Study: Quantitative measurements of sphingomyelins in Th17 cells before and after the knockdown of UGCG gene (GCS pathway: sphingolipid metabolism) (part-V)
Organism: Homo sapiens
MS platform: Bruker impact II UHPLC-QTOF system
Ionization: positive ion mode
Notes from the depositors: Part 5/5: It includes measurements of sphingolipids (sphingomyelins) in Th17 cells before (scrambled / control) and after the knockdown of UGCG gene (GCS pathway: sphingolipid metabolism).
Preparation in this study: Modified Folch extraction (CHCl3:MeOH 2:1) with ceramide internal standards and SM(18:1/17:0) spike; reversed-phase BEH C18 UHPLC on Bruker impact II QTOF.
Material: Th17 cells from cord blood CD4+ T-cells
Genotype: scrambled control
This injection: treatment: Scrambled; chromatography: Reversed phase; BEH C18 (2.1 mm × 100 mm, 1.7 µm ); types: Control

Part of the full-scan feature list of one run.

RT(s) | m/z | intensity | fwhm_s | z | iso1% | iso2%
448 | 1009.353 | 1.0e3 | 3 | - | - | -
448 | 803.631 | 9.7e2 | 5 | - | - | -
449 | 644.591 | 8.3e3 | 4 | 1 | 41 | 12
449 | 622.609 | 5.7e3 | 4 | 1 | 40 | -
449 | 795.624 | 5.0e3 | 4 | 1 | 59 | 24
449 | 660.565 | 4.4e3 | 4 | 1 | 42 | -
449 | 651.483 | 2.0e3 | 5 | 1 | 40 | 52
449 | 680.661 | 1.3e3 | 3 | - | - | -
449 | 621.479 | 1.1e3 | 10 | - | - | -
449 | 817.607 | 2.0e3 | 3 | 1 | 74 | -
449 | 725.553 | 1.2e3 | 8 | - | - | -
449 | 430.178 | 9.8e2 | 12 | - | - | -
450 | 834.673 | 7.3e3 | 4 | 1 | 53 | 19
450 | 399.345 | 4.9e3 | 5 | 2 | 49 | -
450 | 707.590 | 3.0e3 | 6 | 1 | 55 | -
450 | 853.650 | 2.1e3 | 5 | 1 | 68 | 44
450 | 821.597 | 1.0e3 | 29 | - | - | -
451 | 850.647 | 2.1e3 | 4 | 1 | 53 | -
451 | 804.696 | 2.0e3 | 6 | 1 | 40 | -
451 | 877.617 | 1.9e3 | 5 | 1 | 54 | 61
451 | 633.632 | 1.4e3 | 4 | - | - | -
451 | 905.663 | 1.3e3 | 5 | 1 | 72 | -
451 | 878.812 | 1.2e3 | 6 | - | - | -
451 | 856.710 | 1.2e3 | 6 | - | - | -
451 | 936.628 | 1.0e3 | 3 | - | - | -
451 | 740.651 | 1.0e3 | 2 | - | - | -
451 | 723.564 | 1.3e3 | 7 | 1 | 69 | -
452 | 777.667 | 3.7e3 | 7 | 1 | 75 | -
452 | 650.640 | 3.4e3 | 4 | 1 | 41 | -
452 | 1026.162 | 2.2e3 | 4 | - | - | -
452 | 792.702 | 1.7e3 | 7 | 1 | 64 | -
452 | 791.683 | 1.3e3 | 7 | - | - | -
452 | 743.602 | 1.0e4 | 7 | 1 | 20 | 6
452 | 793.626 | 9.7e3 | 7 | 1 | 50 | -
452 | 833.570 | 4.9e3 | 9 | 1 | 50 | 52
452 | 766.686 | 4.1e3 | 6 | 1 | 50 | -
452 | 778.682 | 2.9e3 | 7 | 1 | 50 | -
452 | 1027.162 | 2.7e3 | 4 | 1 | 77 | 62
452 | 830.695 | 2.1e3 | 6 | 1 | 70 | -
452 | 1025.163 | 1.9e3 | 4 | - | - | -
452 | 823.507 | 1.7e3 | 6 | 1 | 61 | 73
452 | 849.520 | 1.1e3 | 6 | - | - | -
452 | 711.551 | 9.8e2 | 5 | - | - | -
453 | 752.667 | 6.6e3 | 6 | 1 | 52 | 15
453 | 751.651 | 6.5e3 | 6 | - | - | -
453 | 437.359 | 2.7e3 | 6 | - | - | -
453 | 648.625 | 2.3e3 | 4 | - | - | -
453 | 550.487 | 1.3e3 | 7 | - | - | -
453 | 650.435 | 1.1e3 | 217 | - | - | -
453 | 302.284 | 9.6e2 | 18 | - | - | -
453 | 647.554 | 3.7e3 | 10 | 1 | 47 | -
453 | 575.499 | 2.6e3 | 7 | 1 | 43 | -
453 | 465.390 | 1.4e3 | 7 | - | - | -
453 | 859.581 | 1.3e3 | 8 | 1 | 59 | 61
453 | 601.515 | 1.2e3 | 6 | - | - | -
454 | 814.686 | 6.6e3 | 10 | - | - | -
454 | 740.668 | 2.8e3 | 4 | 1 | 60 | -
454 | 924.735 | 2.3e3 | 6 | 1 | 55 | -
454 | 729.504 | 2.1e3 | 4 | 1 | 61 | -
454 | 411.344 | 1.9e3 | 4 | - | - | -
454 | 898.719 | 1.0e4 | 6 | 1 | 62 | 19
454 | 770.531 | 6.0e3 | 4 | 1 | 41 | 48
454 | 726.653 | 4.8e3 | 4 | 1 | 45 | 17
454 | 549.483 | 3.2e3 | 7 | - | - | -
454 | 523.468 | 3.1e3 | 4 | 1 | 43 | -
454 | 746.531 | 2.3e3 | 3 | 1 | 56 | 66
454 | 1034.827 | 2.1e3 | 4 | 1 | 72 | -
454 | 668.614 | 1.4e3 | 7 | 1 | 61 | -
454 | 711.497 | 9.9e2 | 6 | - | - | -
455 | 439.375 | 3.8e3 | 5 | 1 | 26 | -
455 | 815.557 | 1.3e3 | 10 | - | - | -
455 | 512.412 | 2.5e3 | 524 | - | - | -
455 | 804.681 | 1.6e3 | 5 | 1 | 59 | -
455 | 833.655 | 1.3e3 | 14 | - | - | -
455 | 505.494 | 1.1e3 | 3 | - | - | -
456 | 786.632 | 1.8e3 | 5 | - | - | -
456 | 753.542 | 1.6e3 | 6 | - | - | -
456 | 593.437 | 1.5e3 | 20 | 2 | 49 | -
456 | 775.614 | 1.1e3 | 4 | - | - | -
456 | 869.714 | 1.1e3 | 22 | - | - | -
456 | 840.698 | 1.1e3 | 15 | - | - | -
456 | 770.659 | 1.2e3 | 4 | - | - | -
456 | 624.624 | 1.2e3 | 4 | - | - | -
457 | 565.552 | 4.8e3 | 4 | 1 | 50 | -
457 | 605.544 | 3.7e3 | 5 | 1 | 42 | -
457 | 621.518 | 2.3e3 | 4 | 1 | 42 | -
457 | 791.587 | 1.8e3 | 4 | 1 | 62 | -
457 | 642.598 | 1.6e3 | 5 | 1 | 53 | -
457 | 583.562 | 1.5e3 | 3 | - | - | -
457 | 861.638 | 1.5e3 | 3 | 1 | 59 | -
457 | 313.270 | 1.0e3 | 3 | - | - | -
457 | 288.217 | 9.6e2 | 36 | - | - | -
457 | 872.704 | 1.0e4 | 7 | 1 | 58 | 21
457 | 818.630 | 1.4e3 | 5 | - | - | -
457 | 686.434 | 9.5e2 | 11 | - | - | -
458 | 288.056 | 3.2e3 | 179 | - | - | -
458 | 819.641 | 2.7e3 | 9 | 1 | 66 | -
458 | 479.478 | 2.4e3 | 5 | 1 | 37 | -
458 | 618.613 | 1.7e3 | 3 | - | - | -
458 | 668.650 | 1.5e3 | 4 | - | - | -
458 | 541.400 | 1.1e3 | 4 | - | - | -
458 | 835.615 | 8.0e3 | 8 | 1 | 62 | -
458 | 663.528 | 5.4e3 | 7 | 1 | 40 | 16
458 | 920.304 | 4.5e3 | 4 | 1 | 93 | 80
458 | 673.569 | 1.8e3 | 7 | 1 | 59 | -
458 | 749.598 | 1.3e3 | 3 | - | - | -
458 | 789.540 | 1.0e3 | 4 | - | - | -
458 | 635.496 | 9.6e2 | 8 | - | - | -
459 | 771.584 | 6.3e3 | 7 | 1 | 56 | 27
459 | 750.655 | 4.5e3 | 7 | - | - | -
459 | 765.574 | 3.3e3 | 4 | 1 | 38 | -
459 | 755.611 | 2.1e3 | 7 | 1 | 62 | -
459 | 744.645 | 1.7e3 | 3 | 1 | 70 | -
459 | 817.626 | 1.6e3 | 7 | - | - | -
459 | 885.688 | 1.6e3 | 18 | 1 | 73 | -
459 | 306.226 | 1.4e3 | 79 | - | - | -
459 | 861.629 | 1.3e3 | 9 | - | - | -
459 | 453.463 | 1.2e3 | 3 | - | - | -
459 | 368.217 | 1.0e3 | 13 | - | - | -
460 | 829.709 | 2.7e3 | 9 | 1 | 63 | -
460 | 425.395 | 2.1e3 | 5 | - | - | -
460 | 776.670 | 1.6e3 | 7 | - | - | -
460 | 927.618 | 1.2e3 | 4 | - | - | -
460 | 760.624 | 1.1e3 | 6 | - | - | -
460 | 695.533 | 9.9e2 | 13 | - | - | -
460 | 819.714 | 9.6e2 | 4 | - | - | -
460 | 383.327 | 6.1e3 | 6 | 1 | 36 | -
460 | 859.672 | 2.0e3 | 19 | - | - | -
460 | 634.644 | 1.1e3 | 4 | - | - | -
460 | 795.550 | 1.0e3 | 5 | - | - | -
461 | 724.640 | 1.1e4 | 5 | 1 | 49 | -
461 | 699.590 | 6.5e3 | 4 | 1 | 47 | 18
461 | 846.689 | 6.0e3 | 5 | 1 | 55 | 16
461 | 729.595 | 5.6e3 | 5 | 1 | 46 | -
461 | 812.606 | 1.8e3 | 6 | - | - | -
461 | 769.537 | 1.3e3 | 8 | - | - | -
461 | 823.615 | 1.2e3 | 6 | - | - | -
461 | 849.618 | 1.1e3 | 9 | 1 | 69 | -
461 | 466.248 | 9.6e2 | 13 | - | - | -
461 | 737.546 | 6.6e3 | 4 | 1 | 53 | 25
461 | 721.571 | 5.8e3 | 4 | 1 | 49 | 20
461 | 528.170 | 1.3e3 | 13 | - | - | -
462 | 797.600 | 2.3e3 | 7 | 1 | 59 | -
462 | 677.518 | 1.4e3 | 8 | - | - | -
462 | 887.702 | 2.3e3 | 10 | 1 | 69 | -
462 | 714.611 | 1.3e3 | 3 | - | - | -
462 | 580.416 | 1.1e3 | 10 | - | - | -
462 | 703.409 | 1.0e3 | 13 | - | - | -
463 | 719.553 | 8.7e3 | 6 | 1 | 54 | -
463 | 698.626 | 6.8e3 | 6 | 1 | 56 | 17
463 | 658.643 | 4.0e3 | 5 | 1 | 57 | -
463 | 676.655 | 1.6e3 | 4 | 1 | 65 | -
463 | 530.168 | 1.1e3 | 14 | - | - | -
463 | 288.215 | 1.0e3 | 4 | - | - | -
463 | 833.654 | 1.0e3 | 4 | 1 | 69 | -
463 | 370.256 | 4.4e3 | 122 | - | - | -
463 | 861.685 | 1.6e3 | 8 | - | - | -
464 | 703.538 | 4.0e3 | 6 | - | - | -
464 | 687.564 | 1.8e3 | 6 | - | - | -
464 | 845.711 | 1.1e3 | 6 | - | - | -
465 | 1054.283 | 4.2e3 | 4 | 1 | 95 | 78
465 | 493.494 | 1.8e3 | 7 | - | - | -
465 | 214.892 | 1.0e3 | 24 | - | - | -
465 | 704.541 | 2.0e3 | 6 | - | - | -
465 | 767.591 | 1.5e3 | 5 | 1 | 67 | -
466 | 915.673 | 1.1e3 | 5 | 1 | 74 | -
466 | 639.673 | 9.8e2 | 3 | - | - | -
466 | 838.634 | 3.3e3 | 13 | - | - | -
466 | 863.637 | 2.2e3 | 6 | 1 | 56 | -
466 | 913.718 | 1.2e3 | 19 | 1 | 65 | -
467 | 688.595 | 8.6e3 | 4 | 1 | 48 | 21
467 | 805.697 | 3.6e3 | 5 | - | - | -
467 | 906.841 | 1.5e3 | 5 | 1 | 87 | -
467 | 712.561 | 1.3e3 | 6 | - | - | -
467 | 746.660 | 1.0e3 | 3 | - | - | -
467 | 521.325 | 9.7e2 | 11 | - | - | -
467 | 806.711 | 2.7e3 | 6 | 1 | 51 | -
467 | 708.692 | 2.1e3 | 4 | 1 | 49 | -
467 | 753.587 | 1.6e3 | 4 | 1 | 62 | 68
467 | 820.731 | 1.6e3 | 6 | 1 | 71 | -
467 | 349.275 | 1.5e3 | 98 | - | - | -
467 | 571.457 | 1.0e3 | 44 | - | - | -
467 | 528.406 | 9.7e2 | 8 | - | - | -
468 | 779.681 | 8.3e3 | 4 | - | - | -
468 | 822.712 | 1.5e3 | 4 | 1 | 63 | -
468 | 760.458 | 1.1e3 | 18 | - | - | -
469 | 780.697 | 9.6e3 | 4 | 1 | 50 | 14
469 | 794.717 | 5.8e3 | 4 | 1 | 52 | 18
469 | 577.514 | 4.9e3 | 6 | 1 | 44 | -
469 | 465.390 | 3.1e3 | 5 | 1 | 34 | -
469 | 851.537 | 2.0e3 | 4 | 1 | 64 | -
469 | 867.513 | 1.3e3 | 3 | - | - | -
469 | 739.559 | 1.2e3 | 4 | - | - | -
469 | 739.528 | 1.2e3 | 8 | - | - | -
469 | 840.722 | 1.1e3 | 4 | - | - | -
469 | 721.628 | 1.0e3 | 4 | - | - | -
469 | 519.437 | 9.8e2 | 3 | - | - | -
469 | 835.581 | 5.9e3 | 6 | 1 | 68 | 62
469 | 607.452 | 1.3e3 | 25 | 2 | 84 | -
469 | 862.600 | 1.1e3 | 10 | - | - | -
